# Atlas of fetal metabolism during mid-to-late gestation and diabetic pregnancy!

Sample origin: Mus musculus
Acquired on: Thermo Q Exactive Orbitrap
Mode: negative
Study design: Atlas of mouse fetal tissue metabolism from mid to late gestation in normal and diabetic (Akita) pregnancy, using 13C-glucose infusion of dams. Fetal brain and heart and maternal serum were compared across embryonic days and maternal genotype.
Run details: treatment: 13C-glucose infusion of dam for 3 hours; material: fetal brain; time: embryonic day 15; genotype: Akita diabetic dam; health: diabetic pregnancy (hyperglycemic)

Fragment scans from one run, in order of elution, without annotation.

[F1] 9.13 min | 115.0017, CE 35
+++ [> 25 %]:
71.0121
++ [5–25 %]:
115.0017
+ [≤ 5 %]:
60.9724 69.0112 72.0155

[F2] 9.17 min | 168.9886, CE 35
+++ [> 25 %]:
78.9572 96.9677
+ [≤ 5 %]:
168.9886

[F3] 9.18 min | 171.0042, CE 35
+++ [> 25 %]:
78.9572 96.9582
++ [5–25 %]:
96.9675 127.0745
+ [≤ 5 %]:
80.9613 91.0379

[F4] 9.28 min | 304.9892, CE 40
+++ [> 25 %]:
87.0070 125.1063 129.0173 135.0277 145.0964 187.1069
++ [5–25 %]:
57.0329 58.9026 59.0121 69.0486 71.0120 75.0069 78.9573 85.0278 89.0226 99.0070 101.0223 111.0072 130.0855 137.0322 143.0443 147.0283 155.1178 165.0381 167.1172 191.0177 297.8429
+ [≤ 5 %]:
60.0860

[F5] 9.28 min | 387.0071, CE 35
+++ [> 25 %]:
96.9676
++ [5–25 %]:
78.9572 198.9991 289.0308
+ [≤ 5 %]:
138.9780 168.9883

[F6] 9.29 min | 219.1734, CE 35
+++ [> 25 %]:
219.1735
+ [≤ 5 %]:
78.9572 99.0067

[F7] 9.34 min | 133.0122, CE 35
+++ [> 25 %]:
71.0121 115.0017 133.0121
++ [5–25 %]:
72.9913 89.0225 116.0051
+ [≤ 5 %]:
72.0155

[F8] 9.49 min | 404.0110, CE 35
+++ [> 25 %]:
124.0053 152.0002
++ [5–25 %]:
79.9554 195.9900
+ [≤ 5 %]:
106.9788

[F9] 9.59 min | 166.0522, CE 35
+++ [> 25 %]:
79.9555 166.0522
++ [5–25 %]:
68.9940
+ [≤ 5 %]:
80.9633 122.0308

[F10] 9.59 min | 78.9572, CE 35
+++ [> 25 %]:
78.9572
+ [≤ 5 %]:
62.9624

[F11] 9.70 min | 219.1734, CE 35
+++ [> 25 %]:
219.1736
+ [≤ 5 %]:
219.0927 219.1380 219.2191 219.2456 219.2667

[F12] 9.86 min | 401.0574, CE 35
+++ [> 25 %]:
96.0071 128.0332 146.0438
++ [5–25 %]:
58.0281 96.9581 155.0441 182.0436 226.0337 285.0707
+ [≤ 5 %]:
96.9911 102.0540

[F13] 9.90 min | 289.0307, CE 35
+++ [> 25 %]:
78.9571 96.9677
++ [5–25 %]:
57.9670 87.0070 96.0073 116.9844 156.1212

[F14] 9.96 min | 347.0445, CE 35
+++ [> 25 %]:
78.9574 88.0846 128.0337 178.0105 244.0188 261.0447 278.7274 285.0456 291.1461
++ [5–25 %]:
84.0067

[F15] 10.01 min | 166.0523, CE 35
+++ [> 25 %]:
79.9555 166.0522
++ [5–25 %]:
68.9940
+ [≤ 5 %]:
80.9634 122.0308 122.9659

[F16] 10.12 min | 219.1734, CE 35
+++ [> 25 %]:
219.1735
+ [≤ 5 %]:
219.0984 219.1288 219.2081 219.2585

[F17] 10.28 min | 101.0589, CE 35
+++ [> 25 %]:
56.9941 60.9914 101.0588
+ [≤ 5 %]:
73.0278 99.0407

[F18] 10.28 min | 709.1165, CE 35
+++ [> 25 %]:
96.9582 128.0333 143.0441 160.0052 179.0441 210.0865 254.0763 272.0869 306.0742
++ [5–25 %]:
74.0230 86.0229 99.0545 146.0443 167.0444 169.0599 177.0320 185.0546 197.0543 288.0641 304.0583
+ [≤ 5 %]:
58.0282 100.0019 105.9949 145.0603 153.0655 166.0966 171.0742 175.0162 207.9844 213.0319 254.0496 272.0567 286.0495 384.6542

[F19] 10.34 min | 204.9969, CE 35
+++ [> 25 %]:
72.9913 103.0017 105.0173 116.9809
++ [5–25 %]:
59.0121 75.0069 87.0069 88.9860 125.0223 133.0117
+ [≤ 5 %]:
60.0020 62.9365 71.0120 104.9859

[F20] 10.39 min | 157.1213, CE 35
+++ [> 25 %]:
157.1213
++ [5–25 %]:
90.9695 113.0587

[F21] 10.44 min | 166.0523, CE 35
+++ [> 25 %]:
78.9572 79.9555 166.0522
++ [5–25 %]:
68.9939
+ [≤ 5 %]:
78.9776 80.9634

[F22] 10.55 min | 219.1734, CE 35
+++ [> 25 %]:
219.1736
+ [≤ 5 %]:
96.9582 98.9538

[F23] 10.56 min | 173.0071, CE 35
+++ [> 25 %]:
85.0277
++ [5–25 %]:
111.0069 129.0172 154.9456
+ [≤ 5 %]:
85.0483 86.0310 154.9581

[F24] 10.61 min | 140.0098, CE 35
+++ [> 25 %]:
78.9572
++ [5–25 %]:
74.9920 140.0093
+ [≤ 5 %]:
73.0278 122.9045

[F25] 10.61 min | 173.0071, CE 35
+++ [> 25 %]:
78.9573 86.0310 87.0347 156.9247
++ [5–25 %]:
85.0278 87.0071 94.9788 112.0106 113.0140 115.0023 130.0211 131.0240
+ [≤ 5 %]:
71.0123 118.9403 132.0276 137.1690

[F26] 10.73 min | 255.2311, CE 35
+++ [> 25 %]:
255.2310
++ [5–25 %]:
78.9572
+ [≤ 5 %]:
96.0862 96.9676 156.9342 210.9880 236.9007 251.7850

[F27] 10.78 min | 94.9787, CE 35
+++ [> 25 %]:
76.9682 94.9787

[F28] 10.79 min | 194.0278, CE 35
+++ [> 25 %]:
87.0344 88.0102 89.0137 96.9676 113.0135 114.0169
++ [5–25 %]:
78.9572 86.0310 87.0069 88.0376 90.0165 96.9582 112.0103 131.0239 132.0270 194.0275
+ [≤ 5 %]:
58.0363 59.0396 115.0200 176.0166 176.9268

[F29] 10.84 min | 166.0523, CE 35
+++ [> 25 %]:
79.9555 166.0522
++ [5–25 %]:
68.9940
+ [≤ 5 %]:
80.9633 122.9655 140.9758

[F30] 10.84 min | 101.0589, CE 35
+++ [> 25 %]:
56.9941 60.9914 101.0589
++ [5–25 %]:
99.0408
+ [≤ 5 %]:
57.0329 74.9920

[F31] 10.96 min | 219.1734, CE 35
+++ [> 25 %]:
219.1736
+ [≤ 5 %]:
219.0893 219.2191 219.2484 219.2709

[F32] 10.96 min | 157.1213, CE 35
+++ [> 25 %]:
90.9695 157.1213
++ [5–25 %]:
113.0589
+ [≤ 5 %]:
64.8855 69.0327 74.9920 78.9572

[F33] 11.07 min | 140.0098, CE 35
+++ [> 25 %]:
74.9920 78.9572
++ [5–25 %]:
140.0095
+ [≤ 5 %]:
68.0124 113.9340 122.9050

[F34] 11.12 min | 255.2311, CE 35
+++ [> 25 %]:
255.2310
++ [5–25 %]:
236.9029
+ [≤ 5 %]:
78.9571 86.8780 210.9888 250.7411

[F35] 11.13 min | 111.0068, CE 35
+++ [> 25 %]:
67.0172 111.0069
++ [5–25 %]:
83.0120

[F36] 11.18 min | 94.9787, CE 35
+++ [> 25 %]:
76.9682 94.9787

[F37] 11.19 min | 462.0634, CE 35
+++ [> 25 %]:
78.9572 96.9676 134.0452
++ [5–25 %]:
115.0018 150.9782 250.0563 266.0884 346.0538
+ [≤ 5 %]:
120.0920 138.9782 166.0523 192.9883 206.0665 211.0003 232.0450 322.6877

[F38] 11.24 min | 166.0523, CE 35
+++ [> 25 %]:
79.9555 166.0522
++ [5–25 %]:
68.9939
+ [≤ 5 %]:
60.9912 80.9633 122.9654 140.9757

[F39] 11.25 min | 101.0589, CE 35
+++ [> 25 %]:
56.9941 60.9914 101.0588
+ [≤ 5 %]:
99.0408

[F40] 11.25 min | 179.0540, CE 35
+++ [> 25 %]:
78.9573 87.0070 90.9217 94.9908 108.9321 117.0175 134.9112 161.0435 179.0542
